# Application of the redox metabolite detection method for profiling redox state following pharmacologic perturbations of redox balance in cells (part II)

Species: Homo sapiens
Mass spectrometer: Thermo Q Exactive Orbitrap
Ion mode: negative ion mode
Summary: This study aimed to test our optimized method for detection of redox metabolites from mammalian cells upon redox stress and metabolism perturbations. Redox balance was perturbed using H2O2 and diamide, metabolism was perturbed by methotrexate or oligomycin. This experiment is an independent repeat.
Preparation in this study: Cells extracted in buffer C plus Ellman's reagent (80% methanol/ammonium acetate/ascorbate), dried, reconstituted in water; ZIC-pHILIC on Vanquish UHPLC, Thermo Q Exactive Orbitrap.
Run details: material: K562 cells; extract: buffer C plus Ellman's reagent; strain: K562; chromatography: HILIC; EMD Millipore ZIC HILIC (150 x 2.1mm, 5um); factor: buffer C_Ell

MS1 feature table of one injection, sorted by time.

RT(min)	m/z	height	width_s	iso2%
8.89	357.068	5.4e5	10	-
8.89	212.002	3.8e5	13	-
8.89	293.036	2.9e5	10	-
8.89	171.139	2.8e5	34	-
8.89	95.934	2.4e5	15	-
8.89	138.015	2.4e5	15	-
8.89	396.096	2.3e5	27	-
8.89	258.062	2.1e5	10	-
8.89	334.126	1.9e5	18	-
8.89	332.012	1.6e5	12	-
8.89	116.072	1.4e5	30	-
8.89	121.012	1.4e5	11	-
8.89	177.041	1.3e5	13	-
8.89	197.943	1.3e5	11	-
8.89	92.048	1.3e5	9	-
8.89	329.013	9.6e4	10	-
8.89	118.005	8.8e4	21	-
8.89	205.160	7.9e4	21	-
8.89	615.196	7.8e4	9	-
8.89	144.039	7.0e4	15	-
8.89	364.057	7.0e4	9	-
8.89	314.001	6.7e4	9	-
8.89	97.029	6.5e4	11	-
8.89	227.006	6.5e4	11	-
8.89	338.078	6.1e4	6	-
8.89	341.073	5.9e4	15	-
8.89	382.081	5.8e4	6	-
8.89	199.940	5.7e4	9	-
8.91	247.059	6.5e4	11	-
8.93	302.959	5.0e5	9	-
8.93	154.015	2.1e5	26	-
8.93	547.169	1.9e5	11	-
8.93	365.053	1.8e5	19	-
8.93	211.083	1.8e5	13	-
8.93	224.065	1.6e5	18	-
8.93	125.018	1.6e5	11	-
8.93	243.028	1.6e5	10	-
8.93	194.046	1.5e5	11	-
8.93	151.985	1.3e5	13	-
8.93	110.025	1.1e5	30	-
8.93	375.079	1.1e5	5	-
8.93	181.992	1.0e5	30	-
8.93	393.084	1.0e5	12	-
8.93	304.955	9.1e4	11	-
8.93	283.103	8.7e4	13	-
8.93	317.025	8.2e4	9	-
8.93	395.100	8.0e4	26	-
8.93	293.052	7.8e4	13	-
8.93	282.252	7.5e4	21	-
8.93	546.173	6.6e4	6	-
8.93	515.106	6.4e4	13	-
8.93	350.023	6.4e4	11	-
8.93	427.127	6.3e4	11	-
8.93	516.028	6.3e4	11	-
8.93	257.988	6.0e4	11	-
8.95	280.977	4.3e5	10	-
8.95	282.972	7.6e4	10	-
8.97	140.984	5.7e5	13	-
8.97	494.046	2.6e5	10	13
8.97	353.073	2.6e5	15	-
8.97	114.028	2.2e5	30	-
8.97	430.009	2.2e5	13	-
8.97	448.020	1.8e5	11	-
8.97	321.095	1.6e5	7	-
8.97	115.040	1.6e5	34	-
8.97	143.976	1.4e5	13	-
8.97	297.153	9.5e4	12	-
8.97	277.974	7.2e4	11	-
8.97	377.073	7.0e4	4	-
8.97	487.049	6.2e4	9	-
8.97	287.041	6.1e4	11	-
8.98	335.062	1.5e5	14	-
8.98	277.033	1.4e5	11	-
8.98	247.004	6.2e4	11	-
9.00	397.080	5.6e5	11	-
9.00	359.120	5.6e5	12	-
9.00	309.916	5.5e5	11	-
9.00	149.046	3.9e5	24	-
9.00	383.986	3.4e5	9	3
9.00	265.057	2.8e5	12	-
9.00	270.011	2.5e5	11	-
9.00	435.079	2.1e5	14	-
9.00	141.017	1.8e5	17	-
9.00	78.959	1.6e5	9	-
9.00	685.138	1.5e5	10	-
9.00	436.057	1.5e5	11	-
9.00	93.035	1.4e5	28	-
9.00	153.017	1.2e5	13	-
9.00	287.011	1.2e5	5	-
9.00	329.996	1.2e5	5	-
9.00	112.012	1.2e5	13	-
9.00	275.054	1.1e5	11	-
9.00	331.018	1.0e5	9	-
9.00	250.046	1.0e5	5	-
9.00	269.088	6.7e4	14	-
9.00	226.002	6.4e4	6	-
9.00	527.045	5.8e4	9	-
9.00	544.086	5.8e4	9	-
9.00	309.102	5.7e4	11	-
9.02	419.069	7.5e4	11	-
9.04	95.014	5.0e5	26	-
9.04	401.058	4.2e5	12	-
9.04	229.977	3.9e5	9	-
9.04	381.032	3.7e5	10	-
9.04	227.104	3.4e5	9	-
9.04	378.073	3.4e5	20	-
9.04	331.093	3.2e5	14	-
9.04	311.169	3.1e5	20	-
9.04	793.176	3.0e5	11	-
9.04	90.028	3.0e5	41	-
9.04	331.089	2.8e5	15	-
9.04	231.099	2.1e5	10	-
9.04	396.084	2.0e5	10	-
9.04	210.034	1.8e5	13	-
9.04	523.099	1.6e5	8	-
9.04	360.071	1.5e5	6	-
9.04	364.992	1.5e5	11	-
9.04	321.047	1.5e5	16	-
9.04	391.066	1.4e5	10	-
9.04	170.997	1.4e5	13	-
9.04	374.115	1.3e5	14	-
9.04	88.988	1.2e5	17	-
9.04	380.048	1.1e5	15	-
9.04	336.095	1.1e5	9	-
9.04	398.059	1.0e5	9	-
9.04	74.991	1.0e5	28	-
9.04	522.105	9.8e4	8	-
9.04	562.038	9.4e4	9	-
9.04	559.134	9.2e4	10	-
9.04	143.046	8.4e4	9	-
9.04	302.037	8.2e4	15	-
9.04	246.020	7.6e4	6	-
9.04	538.083	7.0e4	6	-
9.04	399.043	7.0e4	6	-
9.04	369.029	6.0e4	6	-
9.04	350.976	5.6e4	6	-
9.06	347.026	1.6e5	19	-
9.06	684.089	1.2e5	8	-
9.07	288.076	7.3e5	7	9
9.07	842.172	3.8e5	9	-
9.07	663.151	2.6e5	9	17
9.07	513.109	2.6e5	11	-
9.07	125.024	2.5e5	32	-
9.07	245.030	2.0e5	11	-
9.07	342.060	1.9e5	9	-
9.07	314.113	1.6e5	6	-
9.07	448.027	1.6e5	4	-
9.07	558.066	1.4e5	8	-
9.07	831.158	1.4e5	9	-
9.07	307.016	1.3e5	11	-
9.07	203.020	1.2e5	9	-
9.07	257.982	1.1e5	34	-
9.07	487.098	1.0e5	5	-
9.07	239.065	9.9e4	6	-
9.07	235.170	9.6e4	31	-
9.07	86.025	9.1e4	11	-
9.07	123.999	8.9e4	15	-
9.07	678.140	8.8e4	9	-
9.07	576.032	8.4e4	9	-
9.07	385.012	8.0e4	9	-
9.07	521.105	8.0e4	6	-
9.07	409.044	7.8e4	6	-
9.07	562.058	7.8e4	6	-
9.07	227.065	7.5e4	6	-
9.07	311.912	6.9e4	11	-
9.07	300.121	6.9e4	13	-
9.07	432.026	6.5e4	4	-
9.07	422.231	6.4e4	15	-
9.07	277.057	6.3e4	13	-
9.07	273.085	6.2e4	6	-
9.07	517.072	6.0e4	6	-
9.07	481.051	5.9e4	6	-
9.07	263.041	5.6e4	6	-
9.09	499.062	6.9e5	6	-
9.09	497.046	2.9e5	6	-
9.09	287.017	2.0e5	12	-
9.09	662.606	1.4e5	7	-
9.09	282.029	1.4e5	6	-
9.09	698.083	1.3e5	11	-
9.09	493.125	1.1e5	10	-
9.09	426.938	7.8e4	13	-
9.09	607.939	5.7e4	13	-
9.11	319.079	8.1e5	8	-
9.11	337.089	7.0e5	8	-
9.11	313.114	4.8e5	5	-
9.11	363.075	4.3e5	6	-
9.11	275.089	3.4e5	5	-
9.11	615.078	3.3e5	5	-
9.11	73.570	3.0e5	9	-
9.11	994.188	2.8e5	9	-
9.11	276.064	2.4e5	5	-
9.11	73.568	2.0e5	9	-
9.11	241.012	1.9e5	10	-
9.11	76.970	1.8e5	34	-
9.11	304.071	1.7e5	6	-
9.11	313.062	1.7e5	17	-
9.11	336.105	1.5e5	5	-
9.11	475.086	1.5e5	6	-
9.11	395.065	1.2e5	8	-
9.11	382.105	1.2e5	4	-
